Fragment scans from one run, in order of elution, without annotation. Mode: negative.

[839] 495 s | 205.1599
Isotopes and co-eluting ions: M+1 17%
50-100%: 205.1596
0-4%: 189.1276

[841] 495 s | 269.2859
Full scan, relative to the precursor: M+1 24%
50-100%: 267.2742

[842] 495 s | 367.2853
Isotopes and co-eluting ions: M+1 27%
50-100%: 309.2696 191.1449

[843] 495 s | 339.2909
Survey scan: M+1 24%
50-100%: 267.2702
15-50%: 269.2853

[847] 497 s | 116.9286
50-100%: 116.9291 100.9259

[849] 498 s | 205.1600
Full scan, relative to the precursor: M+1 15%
50-100%: 205.1600
0-4%: 190.1326

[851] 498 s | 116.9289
50-100%: 116.9292

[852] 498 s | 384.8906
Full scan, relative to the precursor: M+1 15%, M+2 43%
50-100%: 369.8663 384.8931
15-50%: 368.8721 368.8567

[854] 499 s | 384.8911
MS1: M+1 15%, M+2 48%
50-100%: 384.8904 368.8563 369.8628

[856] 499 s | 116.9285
50-100%: 116.9284
15-50%: 100.9268

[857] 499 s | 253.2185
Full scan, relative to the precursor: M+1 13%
50-100%: 253.2190

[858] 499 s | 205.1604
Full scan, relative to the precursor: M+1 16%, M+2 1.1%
50-100%: 205.1596

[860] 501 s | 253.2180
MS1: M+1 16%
50-100%: 253.2180

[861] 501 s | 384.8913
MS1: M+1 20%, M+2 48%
50-100%: 384.8894 368.8583
15-50%: 369.8651 341.8696

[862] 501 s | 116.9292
50-100%: 116.9290
15-50%: 100.9266

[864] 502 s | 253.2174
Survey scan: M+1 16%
50-100%: 253.2179

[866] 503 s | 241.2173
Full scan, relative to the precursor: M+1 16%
50-100%: 241.2183
15-50%: 241.2297

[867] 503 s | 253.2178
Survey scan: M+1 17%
50-100%: 253.2182

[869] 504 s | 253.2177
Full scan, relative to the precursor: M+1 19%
50-100%: 253.2179
4-15%: 122.9678

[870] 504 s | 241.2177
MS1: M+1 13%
50-100%: 241.2175

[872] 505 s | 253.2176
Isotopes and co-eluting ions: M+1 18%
50-100%: 253.2181
4-15%: 235.2053

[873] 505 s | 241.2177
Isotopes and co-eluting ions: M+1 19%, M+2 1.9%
50-100%: 241.2173

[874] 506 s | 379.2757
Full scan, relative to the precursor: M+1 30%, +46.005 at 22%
50-100%: 176.1460

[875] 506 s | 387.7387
50-100%: 387.7387
15-50%: 305.8133

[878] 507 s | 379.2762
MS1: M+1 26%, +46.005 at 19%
50-100%: 126.9078

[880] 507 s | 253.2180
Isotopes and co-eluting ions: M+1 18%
50-100%: 253.2183
4-15%: 235.2060

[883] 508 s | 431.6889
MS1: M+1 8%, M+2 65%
50-100%: 431.6882
4-15%: 429.6892

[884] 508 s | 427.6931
50-100%: 427.6930

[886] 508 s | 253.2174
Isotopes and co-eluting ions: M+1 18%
50-100%: 253.2181
4-15%: 235.2079

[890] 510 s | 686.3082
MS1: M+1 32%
50-100%: 126.9064 116.9308
15-50%: 152.3405

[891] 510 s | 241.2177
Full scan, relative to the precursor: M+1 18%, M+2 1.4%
50-100%: 241.2178
4-15%: 126.9038

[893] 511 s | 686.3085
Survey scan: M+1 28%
50-100%: 126.9061
15-50%: 312.2922

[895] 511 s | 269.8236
50-100%: 225.2261

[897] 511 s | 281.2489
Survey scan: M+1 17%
50-100%: 281.2502
15-50%: 242.8132

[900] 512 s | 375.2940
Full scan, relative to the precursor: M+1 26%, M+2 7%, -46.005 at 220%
50-100%: 160.4106

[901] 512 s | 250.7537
50-100%: 250.1457
15-50%: 250.1569

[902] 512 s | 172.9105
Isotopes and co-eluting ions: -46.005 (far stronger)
50-100%: 154.9444 136.9369

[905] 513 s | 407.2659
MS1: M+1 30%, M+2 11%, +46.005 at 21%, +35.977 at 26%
50-100%: 389.2554 407.2627
15-50%: 390.2548
4-15%: 241.2178

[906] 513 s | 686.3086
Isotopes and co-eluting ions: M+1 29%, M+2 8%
50-100%: 126.9051

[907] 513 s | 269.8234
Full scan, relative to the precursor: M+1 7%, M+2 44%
50-100%: 269.2490

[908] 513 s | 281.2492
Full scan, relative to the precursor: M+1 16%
50-100%: 281.2506

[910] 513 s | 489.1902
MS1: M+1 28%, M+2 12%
50-100%: 429.2447

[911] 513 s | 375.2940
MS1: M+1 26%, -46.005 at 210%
50-100%: 220.0889

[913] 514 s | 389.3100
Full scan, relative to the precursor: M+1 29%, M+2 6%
50-100%: 329.2924

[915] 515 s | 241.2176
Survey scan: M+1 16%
50-100%: 241.2179
0-4%: 212.9047

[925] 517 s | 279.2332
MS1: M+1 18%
50-100%: 279.2345

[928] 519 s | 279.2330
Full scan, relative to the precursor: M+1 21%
50-100%: 279.2344

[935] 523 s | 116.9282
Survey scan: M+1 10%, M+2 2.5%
50-100%: 116.9283 100.9262

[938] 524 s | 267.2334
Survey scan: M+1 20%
50-100%: 267.2323

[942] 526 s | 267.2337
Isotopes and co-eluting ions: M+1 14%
50-100%: 267.2314

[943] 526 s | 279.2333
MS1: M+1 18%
50-100%: 279.2307

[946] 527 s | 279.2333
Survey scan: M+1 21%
50-100%: 279.2336 279.2424

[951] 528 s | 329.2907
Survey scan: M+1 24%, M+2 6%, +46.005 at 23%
50-100%: 329.2894
4-15%: 313.2581 311.2799

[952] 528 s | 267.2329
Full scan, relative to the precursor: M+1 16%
50-100%: 267.2332
15-50%: 206.1615

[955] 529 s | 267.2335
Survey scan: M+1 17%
50-100%: 267.2335

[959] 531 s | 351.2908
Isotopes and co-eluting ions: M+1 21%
50-100%: 351.2912
15-50%: 307.0742

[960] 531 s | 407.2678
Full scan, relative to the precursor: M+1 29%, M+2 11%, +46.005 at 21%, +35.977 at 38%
50-100%: 389.2557 407.2662
15-50%: 390.2598
4-15%: 391.2580

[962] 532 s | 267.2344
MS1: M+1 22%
50-100%: 267.2349

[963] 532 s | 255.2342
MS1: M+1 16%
50-100%: 255.2319

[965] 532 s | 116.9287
50-100%: 116.9284
15-50%: 100.9258

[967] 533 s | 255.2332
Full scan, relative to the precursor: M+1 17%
50-100%: 255.2334

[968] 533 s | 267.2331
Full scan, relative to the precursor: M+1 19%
50-100%: 267.2339

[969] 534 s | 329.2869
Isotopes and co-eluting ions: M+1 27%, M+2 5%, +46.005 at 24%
50-100%: 329.2892
4-15%: 313.2578 311.2794 229.1021

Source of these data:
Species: Asparagopsis taxiformis
Acquired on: Bruker timsTOF
Material: gametophyte thalli
Sampling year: 2021
Time: Summer
Run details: chromatography: Reversed phase; Phenomenex Kinetex C18 (50 x 2.1mm,1.7um)
Title: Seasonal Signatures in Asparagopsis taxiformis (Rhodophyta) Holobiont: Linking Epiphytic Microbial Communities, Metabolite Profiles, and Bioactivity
